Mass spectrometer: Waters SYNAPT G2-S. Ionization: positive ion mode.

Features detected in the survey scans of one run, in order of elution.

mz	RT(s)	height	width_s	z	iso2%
527.2930	412	3.1e3	12	-	-
513.3155	416	1.0e4	17	1	-
518.2522	416	8.5e3	21	-	-
538.2510	416	2.4e3	22	-	-
213.1458	421	2.9e4	13	-	-
357.2754	421	7.1e3	26	-	-
461.2876	424	4.9e4	17	1	-
467.3134	424	6.3e3	21	-	-
501.2822	424	3.9e3	22	-	-
489.3185	429	9.3e4	12	1	-
471.3080	429	4.3e4	12	1	-
435.2871	429	1.8e4	21	1	-
427.3182	429	1.4e4	29	-	-
417.2783	429	6.9e3	21	-	-
457.2926	429	4.8e3	29	-	-
177.1274	429	2.3e3	43	-	-
207.1374	429	2.2e3	38	-	-
189.1272	429	2.1e3	38	-	-
814.6808	429	1.9e3	81	-	-
221.1145	433	6.9e4	12	-	-
511.3005	433	6.3e4	12	1	-
391.2073	433	4.7e4	12	1	-
261.1092	433	3.4e4	17	1	-
453.2976	433	1.5e4	21	1	-
487.3020	433	9.3e3	26	-	-
305.1630	433	7.0e3	26	-	-
395.2385	433	6.0e3	21	-	-
469.2916	433	5.5e3	26	-	-
425.3023	433	5.5e3	17	1	-
423.2871	433	4.4e3	17	-	-
171.1168	433	3.4e3	35	-	-
211.1476	433	2.7e3	35	-	-
355.2619	436	2.9e5	12	1	-
373.2723	436	2.0e5	12	1	-
431.2747	436	1.7e5	16	-	-
353.2465	436	7.0e4	16	1	-
337.2516	436	5.4e4	30	1	4
429.2594	436	4.9e4	16	-	-
371.2566	436	3.0e4	16	1	-
375.2127	436	1.9e4	21	1	-
